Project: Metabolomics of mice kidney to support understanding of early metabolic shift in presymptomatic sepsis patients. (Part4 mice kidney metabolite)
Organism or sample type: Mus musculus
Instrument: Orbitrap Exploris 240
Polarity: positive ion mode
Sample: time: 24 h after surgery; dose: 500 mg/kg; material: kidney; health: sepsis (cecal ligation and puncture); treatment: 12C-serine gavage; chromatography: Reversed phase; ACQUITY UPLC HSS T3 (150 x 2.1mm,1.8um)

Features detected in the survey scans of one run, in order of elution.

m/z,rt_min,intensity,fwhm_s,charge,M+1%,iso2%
572.437,9.54,3.0e5,4,-,-,-
616.462,9.54,2.7e5,5,-,-,-
425.215,9.56,1.2e6,4,1,22,-
107.070,9.56,1.0e6,5,-,-,-
258.243,9.56,8.7e5,6,-,-,-
329.160,9.56,8.5e5,4,-,-,-
528.410,9.56,3.4e5,4,-,-,-
269.209,9.56,3.2e5,4,-,-,-
264.253,9.56,2.6e5,4,-,-,-
361.222,9.56,2.1e5,5,-,-,-
680.425,9.57,9.2e5,3,1,32,-
600.468,9.57,8.4e5,3,1,28,-
484.385,9.57,4.0e5,4,-,-,-
408.254,9.57,2.2e5,7,-,-,-
440.358,9.58,4.7e5,3,-,-,-
494.324,9.59,1.5e6,4,1,26,-
291.253,9.59,1.3e6,4,1,17,-
396.332,9.59,5.6e5,4,-,-,-
335.279,9.59,4.7e5,4,-,-,-
308.280,9.59,4.6e5,4,-,-,-
352.306,9.59,4.2e5,4,-,-,-
477.301,9.60,1.6e6,9,2,56,-
284.331,9.60,5.9e5,6,1,23,-
644.495,9.60,2.1e5,4,-,-,-
936.569,9.61,5.0e5,9,1,50,-
724.452,9.61,4.7e5,4,1,37,-
433.776,9.61,2.1e5,8,-,-,-
285.206,9.62,1.4e6,4,1,16,-
455.288,9.62,9.2e5,9,2,66,-
892.542,9.62,7.8e5,9,1,55,22
330.337,9.62,5.8e5,4,1,23,-
341.172,9.62,2.7e5,4,-,-,-
409.329,9.62,2.4e5,16,-,-,-
250.178,9.63,2.4e5,11,-,-,-
746.613,9.63,2.1e5,5,-,-,-
320.243,9.63,1.9e5,5,-,-,-
848.516,9.64,1.1e6,9,1,52,13
433.274,9.64,3.8e5,9,-,-,-
804.490,9.65,1.3e6,9,1,50,16
422.311,9.66,1.0e6,5,1,25,-
405.285,9.66,7.5e5,5,1,23,-
375.290,9.66,4.0e5,4,-,-,-
387.274,9.66,2.1e5,6,-,-,-
760.464,9.68,1.5e6,9,1,45,17
397.304,9.68,3.0e5,4,-,-,-
227.164,9.68,2.0e5,8,-,-,-
203.128,9.69,1.6e6,4,1,11,-
217.143,9.69,1.6e6,4,1,12,-
716.437,9.69,1.2e6,9,1,49,-
185.117,9.69,9.6e5,5,1,12,-
231.159,9.69,7.4e5,5,-,-,-
318.264,9.69,5.6e5,7,-,-,-
139.112,9.69,1.9e5,6,-,-,-
199.133,9.69,1.9e5,5,-,-,-
672.411,9.70,1.1e6,9,1,39,-
496.306,9.71,2.5e5,10,-,-,-
452.280,9.71,1.9e5,9,-,-,-
628.385,9.72,7.8e5,9,1,40,-
177.112,9.73,2.2e5,3,-,-,-
584.359,9.74,5.4e5,9,1,38,-
540.332,9.74,3.6e5,10,1,39,-
593.443,9.74,2.7e5,16,-,-,-
325.178,9.74,2.6e5,7,-,-,-
444.363,9.75,4.2e5,3,-,-,-
372.347,9.75,3.6e5,4,-,-,-
394.330,9.75,2.4e5,3,-,-,-
343.296,9.78,2.0e5,7,-,-,-
267.194,9.80,2.1e5,6,-,-,-
406.121,9.82,2.3e5,3,-,-,-
227.201,9.83,2.9e5,5,-,-,-
214.217,9.86,2.5e5,3,-,-,-
343.332,9.92,7.4e5,3,1,21,-
285.242,9.95,3.4e5,9,-,-,-
329.211,9.95,2.0e5,4,-,-,-
412.379,9.95,1.9e5,4,-,-,-
571.429,9.96,2.5e5,18,-,-,-
590.322,9.97,4.4e5,4,1,29,-
463.131,9.99,1.2e6,4,1,41,27
371.101,9.99,3.3e5,5,1,33,-
480.158,9.99,3.2e5,4,1,47,25
445.120,9.99,3.1e5,4,1,36,-
297.083,9.99,2.7e5,4,-,-,-
223.064,9.99,2.1e5,4,-,-,-
566.322,10.03,5.5e5,5,1,40,-
332.251,10.04,1.9e5,16,-,-,-
542.322,10.05,1.5e6,4,1,25,-
353.230,10.05,3.8e5,9,-,-,-
272.258,10.06,1.2e6,5,1,20,-
502.293,10.06,4.5e5,4,1,35,-
294.240,10.06,3.3e5,5,-,-,-
549.416,10.08,1.9e5,20,2,59,-
228.232,10.16,9.4e5,5,1,15,-
299.258,10.20,7.5e5,11,1,20,-
313.274,10.20,5.0e5,12,1,23,-
261.242,10.26,5.7e5,4,1,16,-
568.340,10.27,3.6e5,5,1,31,-
385.154,10.28,4.7e5,5,1,20,-
363.172,10.29,7.5e5,4,1,20,-
394.214,10.29,2.8e5,3,-,-,-
283.263,10.31,4.1e5,150,1,21,-
325.235,10.31,2.8e5,5,-,-,-
544.340,10.35,3.4e5,5,1,37,-
370.295,10.38,2.3e5,10,-,-,-
570.356,10.40,3.7e5,5,1,41,-
520.340,10.41,6.6e5,5,1,23,-
449.254,10.42,2.0e5,4,-,-,-
471.237,10.43,3.3e5,5,1,24,-
364.342,10.43,3.2e5,5,1,27,-
444.299,10.43,2.3e5,5,-,-,-
371.101,10.48,5.0e5,5,1,33,-
228.232,10.51,3.7e5,8,1,16,-
688.521,10.54,3.4e5,7,1,40,-
408.368,10.57,4.8e5,5,1,25,-
644.495,10.57,4.5e5,5,1,33,-
515.263,10.57,2.5e5,5,-,-,-
488.325,10.58,6.2e5,5,1,24,-
600.468,10.59,5.6e5,6,-,-,-
362.212,10.60,3.9e5,5,1,22,-
384.194,10.60,3.1e5,5,-,-,-
379.238,10.61,9.7e5,5,1,28,-
496.340,10.61,7.1e5,5,1,30,-
250.086,10.61,6.5e5,5,1,20,-
556.442,10.61,6.2e5,6,1,37,-
546.356,10.62,6.7e5,5,1,34,-
194.115,10.64,8.7e5,5,-,-,-
188.128,10.64,3.0e5,5,-,-,-
173.117,10.64,2.7e5,6,-,-,-
303.253,10.65,1.3e6,4,1,15,-
285.242,10.65,1.1e6,5,1,17,-
172.133,10.65,7.9e5,6,1,12,-
341.209,10.65,3.9e5,4,1,20,-
452.395,10.70,5.8e5,5,1,30,-
532.352,10.70,5.0e5,5,1,29,-
732.547,10.70,2.3e5,5,1,39,-
705.437,10.72,2.3e5,6,2,101,-
401.338,10.73,1.9e5,4,-,-,-
683.424,10.76,3.9e5,5,2,78,-
601.471,10.78,2.0e5,5,-,-,-
503.887,10.79,2.3e5,20,-,-,-
661.411,10.80,4.5e5,7,2,93,-
639.398,10.82,6.1e5,6,2,82,-
496.421,10.82,5.6e5,5,1,37,-
576.378,10.82,2.6e5,6,-,-,-
512.416,10.84,6.7e5,6,1,32,-
617.385,10.85,8.0e5,5,2,66,-
468.390,10.85,5.1e5,6,1,34,-
595.372,10.88,8.2e5,7,2,70,-
424.364,10.88,3.8e5,6,-,-,-
336.326,10.90,2.8e5,12,-,-,-
672.490,10.91,1.9e5,5,-,-,-
573.359,10.92,8.6e5,6,2,74,-
540.447,10.93,3.6e5,5,1,36,-
368.425,10.93,3.4e5,68,-,-,-
620.404,10.93,2.2e5,5,-,-,-
551.346,10.95,9.5e5,5,2,71,-
628.463,10.95,2.5e5,7,1,37,-
399.359,10.97,4.7e5,5,1,23,-
584.438,10.97,2.8e5,7,1,38,-
529.332,10.98,7.9e5,6,2,65,-
732.547,11.01,3.3e5,5,1,38,-
507.319,11.03,5.3e5,7,2,68,-
540.411,11.03,2.7e5,7,-,-,-
253.214,11.04,8.0e5,5,1,17,-
688.521,11.04,4.5e5,5,1,38,-
255.232,11.04,3.9e5,5,1,18,-
952.578,11.05,2.1e5,6,1,60,-
485.306,11.06,3.3e5,6,2,89,-
644.495,11.07,6.7e5,5,1,39,-
496.385,11.07,2.4e5,6,-,-,-
600.468,11.10,8.7e5,5,1,34,-
908.552,11.10,3.4e5,6,1,52,-
556.442,11.13,1.1e6,5,1,38,-
71.086,11.13,2.5e5,18,-,-,-
864.527,11.14,3.7e5,6,1,57,21
429.241,11.14,2.3e5,11,1,31,-
512.416,11.15,1.2e6,5,1,30,6
413.266,11.15,1.1e6,12,1,27,-
358.368,11.15,1.9e5,4,-,-,-
820.500,11.17,4.3e5,7,1,57,-
468.390,11.18,1.4e6,5,1,27,-
292.285,11.19,3.4e5,5,-,-,-
584.437,11.19,3.1e5,6,1,27,-
297.240,11.19,1.9e5,6,-,-,-
654.332,11.20,1.6e6,6,1,39,8
637.305,11.20,2.6e5,6,-,-,-
424.363,11.21,1.4e6,5,1,28,-
659.288,11.21,3.3e5,5,-,-,-
380.337,11.22,1.0e6,5,1,19,-
363.311,11.22,6.4e5,5,1,21,-
336.311,11.22,6.3e5,5,1,20,-
776.474,11.22,4.3e5,5,1,56,-
319.284,11.24,1.0e6,4,1,21,-
732.447,11.26,3.2e5,7,1,58,-
269.247,11.28,3.1e5,7,-,-,-
87.077,11.29,2.2e5,18,-,-,-
688.421,11.30,3.1e5,6,1,51,-
280.263,11.32,2.0e5,6,-,-,-
644.395,11.35,2.5e5,6,1,50,-
746.563,11.41,2.6e5,9,1,53,-
289.274,11.42,2.1e5,19,-,-,-
702.537,11.46,4.4e5,8,1,43,-
658.510,11.47,7.1e5,8,1,33,-
614.484,11.52,7.9e5,9,1,39,-
570.458,11.55,9.8e5,8,1,32,8
526.431,11.58,1.1e6,9,1,28,-
553.408,11.59,5.4e5,27,1,34,-
482.405,11.62,8.7e5,9,1,31,-
438.379,11.65,6.7e5,9,1,27,-
678.338,11.65,4.4e5,110,-,-,-
371.363,11.65,2.5e5,6,-,-,-
255.232,11.66,4.7e5,5,1,16,-
272.258,11.66,2.2e5,5,-,-,-
339.251,11.67,1.9e5,5,-,-,-
315.253,11.70,4.2e5,6,1,23,-
699.268,11.71,3.5e5,91,-,-,-
746.563,11.72,2.5e5,8,1,31,-
677.335,11.74,1.4e6,112,-,-,-
340.358,11.75,1.9e5,24,-,-,-
371.316,11.76,1.1e6,12,1,25,-
660.309,11.76,8.7e5,112,1,30,-
554.176,11.76,5.3e5,5,1,45,38
393.298,11.76,2.8e5,13,-,-,-
702.537,11.77,3.6e5,7,-,-,-
371.101,11.77,3.2e5,5,1,36,-
698.264,11.78,9.8e5,127,-,-,-
658.510,11.80,5.6e5,8,1,37,-
311.164,11.81,2.4e5,5,-,-,-
427.378,11.82,2.1e5,39,1,32,-
179.070,11.82,2.1e5,5,-,-,-
615.487,11.83,2.6e5,7,-,-,-
430.389,11.85,9.2e5,5,1,29,-
369.384,11.85,2.3e5,8,-,-,-
570.458,11.87,8.8e5,7,1,34,-
526.432,11.92,8.9e5,8,1,31,-
377.229,11.93,2.3e5,5,-,-,-
483.409,11.94,2.5e5,7,-,-,-
642.479,11.97,2.4e5,9,1,42,-
438.379,11.98,5.7e5,9,-,-,-
300.290,11.99,3.9e5,6,1,21,-
394.353,12.00,2.4e5,30,-,-,-
388.394,12.01,2.2e5,7,1,41,-
598.453,12.04,3.0e5,9,1,36,-
554.429,12.11,3.0e5,9,1,39,-
510.400,12.17,3.0e5,9,1,29,-
278.245,12.19,8.8e5,6,1,18,-
466.374,12.22,2.2e5,9,1,27,-
614.485,12.26,2.3e5,9,1,41,-
570.458,12.29,2.6e5,8,1,39,-
526.432,12.32,3.1e5,9,1,33,-
482.405,12.38,3.1e5,8,1,26,-
598.453,12.39,2.4e5,8,1,32,-
369.240,12.41,1.9e5,6,-,-,-
331.284,12.42,7.1e5,7,1,16,-
313.274,12.42,7.1e5,7,1,17,-
289.274,12.42,3.0e5,12,-,-,-
438.379,12.42,2.9e5,9,-,-,-
385.379,12.42,2.0e5,6,-,-,-
439.379,12.42,2.0e5,24,-,-,-
394.353,12.44,2.2e5,8,-,-,-
554.429,12.45,2.5e5,7,1,36,-
427.303,12.46,2.6e5,7,-,-,-
333.300,12.47,2.5e5,10,-,-,-
479.371,12.50,3.9e5,32,1,31,-
348.275,12.50,2.7e5,6,-,-,-
510.400,12.52,2.4e5,8,-,-,-
672.526,12.66,2.1e5,12,1,37,-
628.500,12.72,3.1e5,8,1,40,-
584.473,12.78,3.7e5,13,1,35,-
540.447,12.81,4.3e5,13,1,34,-
496.421,12.88,4.2e5,13,1,41,-
304.261,12.92,3.0e5,6,-,-,-
282.279,12.94,1.1e6,7,1,25,-
452.395,12.94,3.4e5,14,1,29,-
239.237,13.01,7.0e5,7,1,19,-
374.307,13.01,5.1e5,7,-,-,-
379.263,13.01,3.4e5,7,-,-,-
388.323,13.01,2.5e5,7,-,-,-
691.529,13.01,1.9e5,5,-,-,-
362.327,13.02,8.2e5,7,1,22,-
357.280,13.03,2.5e5,6,-,-,-
584.473,13.26,2.3e5,9,-,-,-
540.447,13.35,2.4e5,11,-,-,-
496.421,13.39,2.6e5,11,1,31,-
452.395,13.44,2.3e5,11,-,-,-
366.373,13.76,2.4e5,28,-,-,-
584.473,13.84,2.0e5,8,1,38,-
540.447,13.92,2.9e5,7,1,32,-
496.421,14.00,3.1e5,7,1,31,-
452.395,14.06,2.9e5,8,1,29,-
408.369,14.09,2.0e5,8,-,-,-
303.289,14.10,2.4e5,9,-,-,-
632.277,14.40,2.6e5,39,-,-,-
654.259,14.42,6.7e5,39,-,-,-
670.233,14.43,3.1e5,43,1,30,-
649.304,14.46,3.5e5,38,-,-,-
356.279,14.49,2.0e5,7,-,-,-
412.379,14.85,2.5e5,9,-,-,-
362.298,14.90,2.6e5,9,-,-,-
